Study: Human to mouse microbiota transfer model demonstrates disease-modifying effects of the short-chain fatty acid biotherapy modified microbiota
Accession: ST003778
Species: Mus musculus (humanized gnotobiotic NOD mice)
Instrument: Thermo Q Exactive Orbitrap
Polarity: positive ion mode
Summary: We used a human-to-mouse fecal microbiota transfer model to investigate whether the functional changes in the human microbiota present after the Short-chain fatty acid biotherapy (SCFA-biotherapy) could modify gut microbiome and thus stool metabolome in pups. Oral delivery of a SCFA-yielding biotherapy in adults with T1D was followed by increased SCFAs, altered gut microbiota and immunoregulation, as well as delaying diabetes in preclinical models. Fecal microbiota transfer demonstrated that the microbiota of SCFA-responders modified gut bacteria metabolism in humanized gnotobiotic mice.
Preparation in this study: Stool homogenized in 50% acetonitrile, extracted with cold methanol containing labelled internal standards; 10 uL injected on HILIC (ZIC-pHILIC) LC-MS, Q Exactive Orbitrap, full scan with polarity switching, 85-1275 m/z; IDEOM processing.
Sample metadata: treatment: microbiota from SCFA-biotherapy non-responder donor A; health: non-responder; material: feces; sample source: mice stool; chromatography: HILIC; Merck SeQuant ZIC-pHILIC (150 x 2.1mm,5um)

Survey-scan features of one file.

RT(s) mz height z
821 243.1457 4.2e6 -
821 244.1297 1.9e6 -
821 248.1249 1.9e6 -
821 245.1248 1.8e6 -
821 256.1381 1.2e6 -
821 350.1719 1.2e6 -
822 303.1191 4.3e6 -
822 369.1644 1.1e6 -
823 132.0658 4.2e6 -
823 150.0765 2.3e6 -
824 218.1142 2.6e6 -
824 294.1819 2.0e6 -
824 188.1036 1.0e6 -
825 378.1774 4.4e6 -
825 274.1045 2.8e6 -
825 300.1677 1.7e6 -
825 240.0983 1.6e6 -
827 388.1603 1.6e6 -
828 205.1189 2.4e6 -
828 330.1326 2.1e6 -
828 135.0556 1.5e6 -
828 226.1082 1.1e6 -
829 300.1073 1.5e6 -
830 260.1721 1.6e6 -
830 476.2364 1.2e6 -
830 418.2005 1.1e6 -
830 305.0845 1.1e6 -
831 283.1649 2.8e6 -
831 327.1185 1.4e6 -
831 324.1561 1.0e6 -
832 332.1335 5.3e6 1
832 407.1987 2.4e6 -
832 304.1382 1.9e6 -
832 112.0396 1.1e6 -
832 227.1397 1.1e6 -
833 148.0972 5.0e6 -
833 90.0551 4.3e6 -
833 316.1508 3.0e6 -
833 132.1023 2.9e6 -
833 307.1222 1.8e6 -
833 268.1184 1.7e6 -
833 173.0926 1.6e6 -
834 375.1755 2.0e6 -
834 294.1059 1.8e6 -
834 307.1018 1.6e6 -
834 308.1975 1.5e6 -
834 398.1953 1.2e6 -
835 224.0925 4.4e6 -
835 351.2285 1.7e6 -
836 313.1763 4.7e6 1
836 178.1080 1.8e6 -
836 226.0825 1.1e6 -
837 322.1766 4.8e6 -
837 257.1251 1.4e6 -
838 251.1328 2.7e6 -
838 205.0692 1.5e6 -
838 191.1033 1.5e6 -
838 274.1282 1.5e6 -
838 277.1039 1.5e6 -
838 407.6986 1.2e6 -
838 343.1871 1.1e6 -
839 234.1343 2.3e6 -
839 325.1394 1.7e6 -
839 362.2083 1.4e6 -
839 220.1299 1.3e6 -
840 322.1391 3.1e6 -
840 162.1130 2.1e6 -
840 270.1341 1.7e6 -
840 387.1887 1.6e6 -
840 460.2047 1.4e6 -
840 382.1978 1.4e6 -
840 229.0820 1.3e6 -
841 232.1186 5.1e6 -
841 416.2150 4.8e6 -
841 373.1731 4.3e6 1
841 314.1240 4.0e6 1
841 338.1834 3.7e6 1
842 344.1552 1.1e6 -
842 283.1281 1.4e6 -
843 258.1101 4.5e6 -
843 218.1030 3.7e6 -
843 178.0716 2.2e6 -
843 300.1922 1.6e6 -
843 250.0930 1.2e6 -
843 270.1193 1.1e6 -
843 406.1464 1.0e6 -
844 504.2787 1.1e6 -
845 246.1091 1.9e6 -
845 232.0822 1.6e6 -
845 308.1605 1.3e6 -
846 130.0978 4.9e6 -
846 208.6113 3.6e6 2
846 368.1559 2.8e6 -
846 188.0924 1.2e6 -
846 220.0611 1.1e6 -
847 278.0641 5.1e6 -
847 209.0927 3.2e6 1
847 409.1822 2.2e6 1
847 382.1712 2.0e6 -
847 310.1766 2.0e6 -
847 326.1712 1.7e6 -
847 261.1449 1.4e6 -
847 486.1826 1.4e6 -
847 233.0638 1.2e6 -
847 390.2000 1.2e6 -
848 327.1550 2.0e6 -
848 204.0985 1.8e6 -
848 241.1187 1.7e6 -
849 347.1816 2.0e6 -
850 353.1712 2.8e6 -
850 294.1673 2.4e6 -
850 276.1936 1.8e6 -
850 375.2245 1.2e6 -
850 260.1493 1.0e6 -
851 189.0877 2.3e6 -
851 258.2181 1.3e6 -
852 345.2144 1.4e6 -
853 343.1478 1.9e6 -
853 341.1706 1.8e6 -
853 289.1118 2.7e6 -
853 416.1550 1.5e6 -
853 426.1990 1.1e6 -
854 254.1505 1.3e6 -
854 223.0931 1.2e6 -
854 344.1809 1.2e6 -
854 219.1346 1.1e6 -
855 271.1287 2.8e6 -
855 263.1243 2.5e6 -
856 321.1295 1.7e6 -
856 296.1973 1.5e6 -
856 387.1802 1.1e6 -
857 295.1139 5.0e6 -
857 174.0878 3.6e6 -
857 292.1586 2.3e6 -
857 394.2089 1.2e6 -
858 150.0765 2.1e6 -
858 338.1450 2.0e6 -
858 333.1657 1.9e6 -
858 387.1867 1.4e6 -
858 379.1504 1.2e6 -
859 379.1838 1.6e6 -
859 220.0256 1.3e6 -
859 88.0394 1.2e6 -
859 415.1723 1.2e6 -
861 278.1501 2.4e6 -
861 318.1312 2.0e6 -
861 300.1295 1.2e6 -
862 253.1103 3.3e6 -
862 302.1707 3.0e6 -
862 311.1607 2.9e6 -
862 398.2045 2.0e6 -
862 377.1919 1.1e6 -
863 352.1873 2.9e6 1
863 285.1572 2.1e6 -
863 240.1084 1.4e6 -
863 309.1392 1.1e6 -
863 208.0724 4.3e6 -
863 220.0821 3.8e6 -
863 384.2130 3.0e6 -
863 279.1556 2.3e6 -
863 202.0716 2.2e6 -
863 332.1617 1.9e6 -
863 255.0979 1.6e6 -
863 172.0609 1.4e6 -
864 247.1293 1.5e6 -
865 367.1711 1.7e6 -
865 466.2301 1.5e6 -
865 289.1395 1.4e6 -
865 300.1559 1.1e6 -
866 256.0932 3.9e6 -
866 302.1545 2.1e6 -
866 325.1762 1.5e6 -
866 330.1749 1.2e6 -
867 212.0543 2.7e6 -
867 259.0816 1.5e6 -
867 359.1612 1.1e6 -
867 359.1935 1.1e6 -
868 415.1949 1.6e6 -
868 144.0659 1.0e6 -
868 357.1855 1.0e6 -
869 329.1711 4.3e6 -
869 159.0768 2.8e6 -
869 324.1561 2.4e6 -
869 204.1433 2.1e6 -
869 468.1350 1.7e6 -
869 249.1450 1.7e6 -
870 266.0967 1.6e6 -
871 236.1863 3.7e6 -
871 356.1817 3.7e6 -
871 102.0550 3.1e6 -
871 323.1453 1.3e6 -
871 329.1330 1.1e6 -
871 429.1984 1.1e6 -
872 125.0762 4.4e6 -
872 228.0984 1.9e6 -
872 317.1937 1.8e6 -
872 110.0715 1.4e6 -
872 262.0924 1.1e6 -
872 296.1610 1.1e6 -
873 253.1189 5.2e6 1
873 334.1614 3.4e6 1
874 165.0885 2.4e6 -
874 220.1186 2.3e6 -
874 425.2402 1.5e6 -
874 421.1454 1.4e6 -
874 230.1138 4.0e6 -
874 355.1857 2.2e6 -
874 434.1657 2.0e6 -
874 322.1390 1.7e6 -
874 406.1944 1.4e6 -
875 504.2217 1.3e6 -
876 272.1125 3.6e6 -
876 343.1989 2.4e6 -
876 178.1080 2.3e6 -
876 272.0765 1.2e6 -
877 364.1880 2.0e6 -
877 286.1503 1.5e6 -
878 427.1829 3.5e6 -
878 203.1032 2.6e6 1
878 216.0984 2.0e6 -
878 218.1140 1.9e6 -
878 318.1175 1.5e6 -
878 166.0868 1.1e6 -
879 316.1503 5.4e6 -
879 398.1932 1.6e6 -
879 355.1496 1.5e6 1
879 431.1669 1.4e6 -
879 226.0825 1.3e6 -
879 448.1956 1.1e6 -
879 244.0932 1.1e6 -
881 319.1982 2.7e6 -
882 273.1443 4.2e6 -
882 236.1246 2.7e6 -
882 432.2468 1.3e6 1
882 385.1244 1.2e6 -
882 257.1133 1.2e6 -
882 377.1555 1.1e6 -
883 180.0872 3.2e6 -
884 298.1767 3.0e6 -
884 317.1466 3.0e6 1
884 529.2630 1.4e6 -
884 211.1082 1.2e6 -
884 279.1275 1.1e6 -
885 344.1979 3.4e6 -
885 373.1589 2.8e6 1
885 246.1453 1.5e6 -
886 331.1982 2.6e6 1
886 228.1084 1.5e6 -
886 396.1883 1.2e6 -
887 194.1031 1.7e6 -
887 274.1601 1.3e6 -
887 270.1192 1.1e6 -
887 314.1366 1.0e6 -
888 94.0622 4.4e6 -
888 361.1725 1.5e6 -
888 258.1454 1.2e6 -
888 288.0755 1.2e6 -
888 196.0822 1.1e6 -
889 259.1404 3.6e6 -
889 285.1232 1.6e6 -
889 186.0878 1.3e6 -
889 360.1675 1.3e6 -
890 410.1662 5.0e6 1
890 272.1248 4.8e6 -
890 294.1483 4.0e6 -
890 331.1264 2.9e6 -
890 282.1567 2.3e6 -
890 380.1557 1.6e6 -
891 145.0975 4.0e6 -
891 204.1236 1.8e6 -
891 319.1493 1.4e6 -
891 280.1658 1.3e6 -
892 233.0638 1.6e6 -
892 586.2838 1.2e6 -
892 287.1358 1.0e6 -
892 419.2038 1.0e6 -
893 206.1029 5.2e6 1
893 154.0746 4.5e6 -
893 282.1075 4.4e6 -
893 274.1399 3.8e6 -
893 324.1563 2.8e6 -
893 256.0819 2.7e6 -
893 310.1138 2.5e6 -
893 280.1399 2.0e6 -
893 232.1297 1.9e6 -
893 292.0854 1.3e6 -
893 460.2409 1.2e6 -
894 367.2229 4.1e6 -
894 315.1545 3.8e6 -
894 358.2092 2.1e6 -
894 349.2123 1.3e6 -
894 303.0684 1.1e6 -
895 337.1608 4.0e6 -
895 281.1500 1.1e6 -
896 289.1876 4.4e6 -
896 316.1873 2.5e6 -
896 308.0646 1.2e6 -
897 131.0535 2.7e6 -
897 132.1022 1.8e6 -
897 466.2299 1.4e6 1
897 201.0876 1.3e6 -
897 326.1721 1.0e6 -
898 160.1085 4.8e6 -
898 404.1556 4.6e6 -
898 268.1040 3.0e6 -
898 302.1712 2.4e6 -
898 176.0559 2.1e6 -
898 190.1192 1.8e6 -
898 291.1191 1.6e6 -
898 271.1044 1.3e6 -
898 287.1233 1.0e6 -
899 445.1936 4.2e6 -
899 351.1762 2.6e6 -
899 434.2131 2.6e6 -
899 414.1392 1.3e6 -
899 148.0734 1.3e6 -
900 172.1086 1.7e6 -
901 244.1661 3.9e6 -
901 302.1475 2.7e6 -
901 169.0588 2.0e6 -
901 264.0483 2.0e6 -
901 257.1225 1.2e6 -
901 333.1885 1.2e6 -
901 259.0929 1.1e6 -
902 136.0640 4.1e6 -
902 277.1226 2.8e6 -
902 393.1870 2.2e6 -
902 369.2138 1.4e6 -
902 332.1822 1.3e6 -
902 545.2582 1.2e6 -
902 228.0513 1.2e6 -
902 293.1349 1.0e6 -
903 272.1723 3.3e6 1
903 346.1349 2.1e6 -
903 346.2092 2.0e6 -
903 375.1893 1.6e6 -
903 398.1943 1.4e6 -
903 319.1629 1.3e6 -
904 206.0454 4.9e6 -
904 373.1726 2.1e6 -
904 446.1951 1.3e6 -
904 236.1246 5.1e6 1
904 316.1628 2.3e6 -
904 225.0594 1.4e6 -
904 403.1840 1.2e6 -
904 283.1289 1.2e6 -
905 245.1137 5.3e6 -
905 292.1393 3.4e6 -
905 147.0958 3.4e6 -
905 142.0502 1.5e6 -
905 170.0440 1.3e6 -
905 405.1593 1.1e6 -
906 262.1403 4.3e6 1
906 303.1785 4.1e6 -
906 242.0663 1.9e6 -
906 256.6217 1.3e6 -
906 261.1086 1.1e6 -
906 441.2352 1.0e6 -
906 192.1389 1.0e6 -
907 264.1084 3.1e6 -
907 458.2656 3.0e6 -
907 235.0928 1.4e6 -
907 296.1610 1.4e6 -
907 145.0499 1.4e6 -
908 286.1286 2.6e6 -
908 288.1207 1.6e6 -
908 432.2101 1.2e6 -
908 217.6174 1.0e6 -
909 231.1092 3.6e6 -
909 285.1443 2.6e6 -
909 453.2094 2.0e6 -
909 305.1829 1.5e6 -
909 249.1083 1.4e6 -
909 401.1917 1.3e6 -
910 312.0832 4.8e6 1
910 250.0825 1.6e6 -
910 315.2033 1.4e6 -
910 343.2090 1.2e6 -
910 381.1865 1.0e6 -
911 342.1255 2.9e6 -
911 136.5898 2.8e6 -
911 245.2057 1.9e6 -
911 400.2087 1.4e6 -
912 172.0609 5.0e6 -
912 418.2015 3.2e6 -
912 359.1812 1.9e6 -
912 358.1013 1.4e6 -
912 254.1505 1.3e6 -
912 602.2899 1.1e6 -
912 241.0822 1.1e6 -
913 387.1767 1.9e6 -
914 376.1836 3.6e6 -
914 311.1606 3.6e6 -
914 255.1621 1.4e6 -
914 313.1395 1.3e6 -
914 379.1875 1.1e6 -
915 301.6487 2.9e6 -
915 371.2295 1.8e6 -
915 265.6380 1.8e6 -
915 116.0344 1.2e6 -
